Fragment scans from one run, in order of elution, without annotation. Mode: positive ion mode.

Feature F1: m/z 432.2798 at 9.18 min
+++ (20-100%): m/z 397.0385; 371.1207; 327.1820; 309.0362; 265.0740; 221.0427; 177.0275; 133.0978
++ (5-20%): m/z 353.0168; 283.0183; 239.1048; 175.0014
+ (0-5%): m/z 384.8071; 223.0641; 219.1978; 194.9669; 179.0332; 131.0793

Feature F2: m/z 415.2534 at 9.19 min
+++ (20-100%): m/z 371.1355; 327.1584; 221.0812; 177.0331; 133.0717
++ (5-20%): m/z 368.9410; 347.8311; 346.9708; 309.1002; 302.1250; 301.1352; 283.1484; 265.0314; 239.0168
+ (0-5%): m/z 369.7112; 303.0574; 219.1272; 175.1484

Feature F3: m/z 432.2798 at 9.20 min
+++ (20-100%): m/z 371.1247; 327.1089; 309.0415; 264.9684; 221.0233; 177.0670; 133.0557
++ (5-20%): m/z 397.0264; 384.8225; 353.0581; 283.0806; 239.0966; 223.0480; 175.1273
+ (0-5%): m/z 385.8938; 195.0489; 131.0379

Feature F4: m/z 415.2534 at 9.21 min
+++ (20-100%): m/z 371.0746; 327.2596; 302.2381; 221.0986; 177.0259; 133.0613
++ (5-20%): m/z 373.8420; 368.8608; 352.9619; 347.8635; 346.9988; 309.1884; 301.1847; 283.2410; 265.0666; 239.1932; 223.2709
+ (0-5%): m/z 131.0874

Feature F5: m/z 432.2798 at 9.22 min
+++ (20-100%): m/z 384.8845; 371.1247; 327.0904; 309.1002; 264.9556; 220.9779; 177.0685; 133.0458
++ (5-20%): m/z 397.1183; 386.8582; 386.0682; 352.9527; 283.1646; 239.1681
+ (0-5%): m/z 223.1694; 195.1815; 175.0854; 131.0649

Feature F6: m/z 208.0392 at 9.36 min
+++ (20-100%): m/z 166.8669; 165.9888; 160.9894
++ (5-20%): m/z 167.8464; 163.1217; 162.0424; 151.1283; 145.1364; 133.0386
+ (0-5%): m/z 146.0706

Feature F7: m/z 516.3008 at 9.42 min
+++ (20-100%): m/z 481.1040; 455.1474; 411.1214; 393.1270; 375.1160; 349.1037; 305.1177; 287.1607; 261.0794; 243.0812; 199.0569; 155.0478
++ (5-20%): m/z 367.0163; 331.2275; 283.0175; 239.0536; 217.0617; 176.9918

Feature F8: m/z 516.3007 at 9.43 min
+++ (20-100%): m/z 481.0974; 455.1871; 411.1566; 393.0926; 349.1444; 331.2068; 305.0705; 287.1498; 261.1216; 243.0970; 199.1573; 177.0765; 155.0711
++ (5-20%): m/z 437.0344; 375.1494; 367.1760; 239.1292; 173.0077

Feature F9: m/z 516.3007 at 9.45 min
+++ (20-100%): m/z 481.1157; 455.1340; 411.1570; 393.1217; 367.1547; 349.1495; 331.1545; 305.0330; 287.1220; 261.0605; 243.0750; 199.1727; 173.0190; 155.1086
++ (5-20%): m/z 437.1461; 239.1130; 195.2050; 176.9983

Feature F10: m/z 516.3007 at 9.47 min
+++ (20-100%): m/z 481.1987; 455.1191; 411.1472; 393.0746; 367.1736; 349.1363; 331.1864; 305.0643; 287.1478; 261.0502; 243.0839; 239.0428; 195.0963; 173.0975; 155.0881
++ (5-20%): m/z 217.0391; 199.0412; 177.0033

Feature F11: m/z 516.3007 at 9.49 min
+++ (20-100%): m/z 481.0410; 455.1371; 411.1145; 393.1863; 349.0504; 331.1974; 305.1119; 287.1560; 261.0413; 243.0974; 239.1169; 195.1053; 173.0805; 155.1765
++ (5-20%): m/z 437.2035; 367.2383; 323.2357; 199.1553

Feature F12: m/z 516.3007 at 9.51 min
+++ (20-100%): m/z 481.1605; 455.1906; 411.1550; 393.0493; 349.1060; 331.2153; 305.0527; 287.1172; 261.0777; 243.0744; 239.0611; 195.1828; 173.0240; 155.0317
++ (5-20%): m/z 375.1206; 217.2139; 199.2102; 177.1670

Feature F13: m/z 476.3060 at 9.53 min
+++ (20-100%): m/z 441.0959; 415.1164; 371.1610; 353.1243; 309.0662; 265.0682; 221.0182; 177.0827
++ (5-20%): m/z 397.0132; 327.1607; 317.0715; 283.1776; 239.2137; 223.1078; 175.0341
+ (0-5%): m/z 263.0598; 220.2052; 219.0108

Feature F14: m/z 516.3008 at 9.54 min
+++ (20-100%): m/z 481.1341; 470.8603; 469.7071; 455.2130; 411.0824; 393.0599; 349.1967; 331.1120; 305.2061; 287.1007; 283.0225; 260.9938; 243.2556; 195.2133; 173.1417; 155.0914
++ (5-20%): m/z 257.0819; 177.2041

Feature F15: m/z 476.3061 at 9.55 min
+++ (20-100%): m/z 440.9911; 415.1291; 371.1078; 353.0768; 327.1490; 308.9962; 265.0291; 221.0694; 177.0147
++ (5-20%): m/z 397.0993; 283.0875; 239.2026; 223.1898; 175.0410
+ (0-5%): m/z 317.0209; 311.1452; 267.1335; 218.9856

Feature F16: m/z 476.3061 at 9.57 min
+++ (20-100%): m/z 441.0582; 415.2188; 371.1977; 353.1053; 327.1444; 309.0987; 265.0285; 221.1280; 177.0815
++ (5-20%): m/z 397.0534; 283.1020; 239.1189; 223.1369; 219.1001; 175.0475
+ (0-5%): m/z 311.1670; 195.1582; 133.0568

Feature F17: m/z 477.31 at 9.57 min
+++ (20-100%): m/z 441.0692; 415.1022; 371.1599; 353.0179; 327.1122; 309.0345; 265.0443; 220.9961; 177.0819
++ (5-20%): m/z 416.1986; 397.0458; 372.1851; 354.0705; 310.0212; 283.0045; 239.0527; 178.1317; 175.1436

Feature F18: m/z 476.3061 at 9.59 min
+++ (20-100%): m/z 441.0207; 415.1262; 371.1273; 353.0156; 327.1609; 309.0506; 283.1139; 265.0124; 221.0211; 177.0826
++ (5-20%): m/z 397.2063; 239.1456; 223.0961; 219.0824; 175.0156
+ (0-5%): m/z 267.2253; 195.0037; 161.1966

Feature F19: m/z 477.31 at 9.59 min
+++ (20-100%): m/z 441.0937; 415.1231; 371.1522; 352.9969; 309.0387; 265.0303; 221.0741; 177.0478
++ (5-20%): m/z 442.0707; 416.2288; 397.1064; 372.1865; 327.1075; 283.0858; 239.1065; 223.0734; 178.0167; 175.1075

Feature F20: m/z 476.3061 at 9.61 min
+++ (20-100%): m/z 441.1181; 415.0994; 371.1104; 352.9987; 327.1230; 309.1391; 265.0791; 221.0580; 177.0875
++ (5-20%): m/z 397.1049; 283.0650; 239.2511; 223.0760; 219.0616; 175.1815
+ (0-5%): m/z 316.9959; 267.1062; 195.1767

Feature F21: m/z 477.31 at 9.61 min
+++ (20-100%): m/z 441.0441; 415.1243; 371.1224; 352.9799; 327.0811; 309.0706; 265.0447; 221.0318; 177.1067
++ (5-20%): m/z 416.1881; 397.0070; 372.2366; 354.0616; 283.1256; 266.1493; 239.1286; 178.0210; 175.0982

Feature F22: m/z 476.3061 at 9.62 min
+++ (20-100%): m/z 440.9730; 415.1404; 371.1824; 353.0465; 327.1417; 309.0311; 265.0250; 221.0283; 177.0728
++ (5-20%): m/z 430.8694; 397.1303; 317.0125; 283.1225; 267.1687; 239.1281; 223.0304; 175.1010; 161.1759

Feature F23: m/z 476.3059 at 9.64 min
+++ (20-100%): m/z 441.1030; 415.0933; 371.1338; 353.0839; 327.1714; 317.0412; 309.0752; 265.1796; 221.0328; 176.9994
++ (5-20%): m/z 434.8361; 430.7851; 429.9684; 397.1367; 317.9706; 283.0548; 239.0638; 175.0451

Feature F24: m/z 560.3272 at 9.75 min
+++ (20-100%): m/z 525.0095; 514.8382; 499.1756; 455.1629; 437.0525; 413.0276; 393.0324; 375.2750; 349.0806; 331.1559; 305.0959; 287.1621; 260.9713; 243.1061; 217.0309
++ (5-20%): m/z 481.0464; 264.9272; 177.0786

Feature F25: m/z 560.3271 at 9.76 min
+++ (20-100%): m/z 525.1121; 499.1214; 455.1698; 436.9791; 411.1042; 393.0977; 348.9872; 331.1931; 305.0685; 287.2267; 261.0304; 243.1434; 177.0959
++ (5-20%): m/z 419.1628; 413.0985; 375.0933; 323.2067; 199.1083

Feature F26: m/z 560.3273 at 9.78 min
+++ (20-100%): m/z 525.1168; 499.1757; 455.1315; 437.0482; 411.1577; 393.0875; 349.1347; 331.1644; 305.0813; 287.1107; 261.0872; 243.1494
++ (5-20%): m/z 481.1574; 375.0716; 239.1373; 199.1076; 177.0871; 173.0841

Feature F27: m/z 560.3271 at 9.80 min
+++ (20-100%): m/z 525.0085; 499.1409; 455.1581; 437.0964; 393.0811; 349.1468; 331.1455; 305.1172; 287.0389; 261.1190; 243.0803; 239.1605; 199.0451; 173.1513
++ (5-20%): m/z 411.1314; 375.2172; 217.0472; 177.0275

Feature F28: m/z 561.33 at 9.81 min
+++ (20-100%): m/z 525.0928; 499.1552; 455.1723; 437.0670; 393.0947; 349.1458; 331.0924; 305.0694; 287.0648; 261.1035; 243.0423; 199.0813; 173.0154
++ (5-20%): m/z 500.0904; 456.2228; 411.0180; 375.1422; 177.0575

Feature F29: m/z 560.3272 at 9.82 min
+++ (20-100%): m/z 525.2367; 499.2068; 455.1084; 436.9990; 411.0742; 393.0694; 349.0450; 331.1812; 305.0808; 287.1121; 261.0815; 243.0973; 239.1044; 199.0869; 195.0387; 176.9972; 172.9944
++ (5-20%): m/z 367.1625

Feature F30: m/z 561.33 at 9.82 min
+++ (20-100%): m/z 525.1265; 500.1885; 499.2286; 455.1821; 437.0607; 411.1544; 393.0990; 349.0510; 331.1218; 305.1076; 287.1034; 261.1062; 243.1330; 239.1215; 173.0416
++ (5-20%): m/z 481.1630; 283.1645; 195.0985

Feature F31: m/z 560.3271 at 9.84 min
+++ (20-100%): m/z 525.1204; 499.1839; 455.1308; 437.1244; 411.1132; 393.0392; 349.0715; 331.1220; 305.1454; 287.0747; 261.0156; 243.1271; 239.1067; 173.0708
++ (5-20%): m/z 367.1293; 199.0797; 195.0824; 177.0610

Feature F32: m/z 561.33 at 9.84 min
+++ (20-100%): m/z 525.0880; 500.2208; 499.2102; 455.1718; 437.2030; 411.1581; 393.1053; 375.2500; 349.0835; 331.1544; 305.0899; 287.0789; 261.0341; 243.1154; 239.1494; 199.0660; 177.0933; 173.1039

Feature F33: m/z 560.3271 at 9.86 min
+++ (20-100%): m/z 525.0816; 499.1189; 455.1565; 437.1029; 411.0615; 393.0771; 349.2228; 331.0958; 305.1364; 287.0908; 261.1163; 243.1092; 239.0649; 195.0946; 177.1510; 173.0088
++ (5-20%): m/z 375.2515; 217.1395

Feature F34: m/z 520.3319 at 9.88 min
+++ (20-100%): m/z 485.0529; 459.1956; 415.0857; 397.0626; 353.0793; 327.2361; 309.0069; 283.0591; 265.0778; 221.0749; 177.0415
++ (5-20%): m/z 441.0662; 371.1228; 267.0955; 239.0936; 223.1076; 219.1624; 175.1548

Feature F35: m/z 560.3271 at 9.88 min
+++ (20-100%): m/z 514.8356; 512.9388; 499.1642; 455.1289; 437.1524; 393.1281; 349.0323; 331.1534; 305.0984; 287.2117; 283.0489; 243.0990; 173.0891
++ (5-20%): m/z 525.2631; 513.8090; 412.9497; 411.0809; 239.1475

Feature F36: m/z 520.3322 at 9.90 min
+++ (20-100%): m/z 485.0389; 459.1135; 415.1804; 397.0820; 371.1838; 353.1322; 327.0702; 309.0581; 264.9478; 221.0971; 177.0755
++ (5-20%): m/z 441.2131; 283.1041; 239.0878; 223.1778; 219.1039; 175.0794
+ (0-5%): m/z 311.2811

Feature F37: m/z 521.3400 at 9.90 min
+++ (20-100%): m/z 484.9403; 459.1672; 415.1786; 397.0204; 371.1821; 353.1110; 309.0815; 265.0286; 221.0342; 177.0675
++ (5-20%): m/z 460.2299; 416.1219; 354.1375; 327.0835; 310.0620; 283.1635; 239.0488; 175.0764

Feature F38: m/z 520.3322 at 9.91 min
+++ (20-100%): m/z 485.0110; 459.1308; 415.1876; 397.1309; 371.0953; 352.9777; 327.0739; 309.0884; 283.1365; 264.9900; 221.0785; 177.0211
++ (5-20%): m/z 441.0662; 267.0263; 239.2074; 223.1041; 219.0155; 175.1410

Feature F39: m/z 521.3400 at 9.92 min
+++ (20-100%): m/z 485.1609; 460.1394; 459.1758; 415.1081; 397.0531; 371.1709; 352.9913; 327.1109; 309.0865; 265.0613; 221.0066; 177.0274
++ (5-20%): m/z 441.1533; 416.1497; 310.1360; 283.0892; 223.0773; 175.0614

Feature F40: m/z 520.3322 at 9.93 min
+++ (20-100%): m/z 485.1092; 459.1526; 415.1244; 397.0558; 371.1781; 353.0931; 327.1573; 309.0717; 283.1220; 265.0061; 220.9747; 177.0534
++ (5-20%): m/z 441.0475; 267.0743; 239.1171; 223.1679; 219.0471; 175.0453

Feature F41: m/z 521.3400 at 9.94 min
+++ (20-100%): m/z 485.1137; 459.1683; 415.1155; 397.0677; 371.0562; 353.0078; 308.9717; 265.0606; 221.0693; 177.0609
++ (5-20%): m/z 460.1554; 416.1991; 353.9924; 327.0829; 310.0479; 283.0934; 218.9436; 175.1433

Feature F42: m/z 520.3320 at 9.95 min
+++ (20-100%): m/z 485.1241; 459.1037; 415.1768; 397.0752; 371.1572; 353.1045; 309.0662; 264.9856; 221.0506; 177.0387
++ (5-20%): m/z 440.9730; 327.1289; 283.1539; 267.0571; 239.2037; 223.0752; 219.0811; 175.0319

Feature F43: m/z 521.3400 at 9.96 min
+++ (20-100%): m/z 485.0354; 460.1733; 459.0990; 415.1283; 397.0682; 371.1415; 352.9718; 327.1411; 309.0440; 265.0189; 221.0235; 177.0771
++ (5-20%): m/z 416.2122; 353.9991; 310.0417; 283.0839; 239.1055; 175.1163

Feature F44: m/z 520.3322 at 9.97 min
+++ (20-100%): m/z 485.0792; 459.1778; 415.1913; 397.1243; 371.1916; 353.0557; 309.0885; 264.9182; 220.9889; 177.0143
++ (5-20%): m/z 473.8177; 472.9677; 441.1099; 413.2937; 327.2707; 283.0533; 239.1945; 223.0231

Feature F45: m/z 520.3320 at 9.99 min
+++ (20-100%): m/z 485.2448; 459.2109; 415.2709; 397.1804; 371.1638; 353.0244; 309.0383; 283.2019; 265.1271; 221.0856; 177.1275
++ (5-20%): m/z 479.0447; 474.6941; 473.7393; 473.0633; 327.2375; 239.1424; 219.0321

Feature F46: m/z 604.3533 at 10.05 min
+++ (20-100%): m/z 569.1075; 543.2184; 499.2025; 481.1331; 455.1828; 437.0338; 419.2159; 393.0213; 375.2286; 349.0785; 331.1023; 305.0349; 287.0711; 261.0460; 243.0604
++ (5-20%): m/z 283.1418; 199.0569; 177.0715

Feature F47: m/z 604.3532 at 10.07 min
+++ (20-100%): m/z 569.1298; 543.1257; 499.2846; 481.0547; 455.1179; 437.0339; 393.1074; 349.0699; 331.0673; 305.0886; 287.1795; 260.9886; 243.2237; 239.1916
++ (5-20%): m/z 375.3107; 367.1995; 283.1056; 177.1610

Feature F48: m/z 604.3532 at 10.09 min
+++ (20-100%): m/z 569.1185; 543.1583; 499.2444; 481.0329; 455.2096; 437.1180; 393.0844; 375.3174; 349.0468; 331.1171; 305.1393; 287.0864; 261.1462; 243.0928
++ (5-20%): m/z 419.2802; 411.1110; 283.2206; 239.1350

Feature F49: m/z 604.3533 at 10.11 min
+++ (20-100%): m/z 569.0652; 543.1654; 499.2034; 481.1123; 455.1389; 437.0779; 393.0649; 375.1344; 349.1303; 331.1221; 305.0360; 287.1080; 261.0509; 243.0199
++ (5-20%): m/z 525.0914; 411.1555; 239.0351; 173.0100

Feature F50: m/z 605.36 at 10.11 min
+++ (20-100%): m/z 569.0634; 544.1760; 543.2121; 500.1916; 499.1699; 481.1061; 455.2024; 437.0999; 393.0722; 375.1331; 349.1053; 331.1029; 305.1075; 287.0851; 283.1001; 261.0627; 243.1402; 239.1436

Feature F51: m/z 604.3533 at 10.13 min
+++ (20-100%): m/z 569.0643; 543.2211; 499.1928; 481.1032; 455.0916; 437.2017; 393.0468; 375.1626; 349.0596; 331.1403; 305.0646; 287.0732; 283.2320; 243.1383; 239.1015
++ (5-20%): m/z 525.0271; 261.0371; 173.0318

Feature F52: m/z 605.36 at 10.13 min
+++ (20-100%): m/z 569.0644; 543.1620; 500.1155; 499.1200; 481.1435; 455.1866; 437.1206; 393.1411; 375.1588; 349.0918; 331.3194; 305.0658; 287.1019; 283.1691; 261.1003; 243.0493; 239.0867; 173.1024

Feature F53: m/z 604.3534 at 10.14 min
+++ (20-100%): m/z 569.1062; 543.1614; 499.1475; 481.1370; 455.1289; 437.0204; 393.0745; 375.0919; 349.1073; 331.1434; 305.0470; 287.1703; 261.0281; 243.0675
++ (5-20%): m/z 525.0662; 411.2343; 283.2423; 239.0149

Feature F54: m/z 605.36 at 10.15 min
+++ (20-100%): m/z 569.0421; 543.1192; 499.9724; 499.1311; 481.0939; 455.1680; 437.0358; 393.0876; 375.2351; 349.0998; 331.1588; 305.0854; 287.1069; 243.0765; 199.2434
++ (5-20%): m/z 283.1302; 261.1615; 239.2513

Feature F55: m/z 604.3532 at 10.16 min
+++ (20-100%): m/z 569.1536; 543.2022; 499.1805; 481.1579; 455.2068; 437.0954; 393.1927; 375.2232; 349.1062; 331.1606; 305.0952; 287.1342; 283.1495; 243.0812; 239.0469
++ (5-20%): m/z 525.0984; 261.0989; 217.1445

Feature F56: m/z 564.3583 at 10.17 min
+++ (20-100%): m/z 529.1556; 503.0854; 459.1313; 441.0634; 415.1886; 397.0016; 353.0254; 327.1741; 309.0573; 265.0225; 221.0532; 176.9806
++ (5-20%): m/z 484.9901; 371.1514; 283.1425; 223.1887; 219.1336; 174.9873

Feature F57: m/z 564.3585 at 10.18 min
+++ (20-100%): m/z 529.0945; 503.1460; 459.1175; 441.1044; 415.1259; 397.0383; 353.0931; 309.0928; 283.1551; 265.0825; 221.0383; 177.0577
++ (5-20%): m/z 484.9711; 371.2489; 327.2717; 311.1327; 239.1163; 223.0898

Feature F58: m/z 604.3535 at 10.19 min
+++ (20-100%): m/z 569.1730; 558.5850; 543.0634; 499.1581; 480.8867; 455.0660; 437.1018; 393.1665; 375.1597; 349.0627; 331.2032; 305.1344; 287.1039; 283.2099; 265.0381; 261.1235; 243.0791; 195.1587

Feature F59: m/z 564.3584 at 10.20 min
+++ (20-100%): m/z 529.1688; 503.1319; 459.1893; 441.1877; 415.2128; 397.0407; 353.0952; 327.1284; 309.0508; 283.1189; 265.0146; 221.0315; 177.0884
++ (5-20%): m/z 371.1812; 267.1068; 223.0879; 219.0491; 175.0407

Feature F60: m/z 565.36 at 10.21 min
+++ (20-100%): m/z 529.0753; 503.1297; 459.1890; 441.0541; 415.1299; 396.9418; 353.1255; 309.0543; 264.9828; 221.1518; 177.0422
++ (5-20%): m/z 460.1171; 371.1275; 327.0500; 309.9956; 283.0648; 223.0981; 175.0194

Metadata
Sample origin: Thalassiosira pseudonana
Acquired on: Thermo Scientific LTQ FT Ultra
Extract: 90:10 water:acetonitrile
Method: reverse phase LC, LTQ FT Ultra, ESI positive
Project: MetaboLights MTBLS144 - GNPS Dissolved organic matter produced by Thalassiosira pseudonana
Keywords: Thalassiosira pseudonana
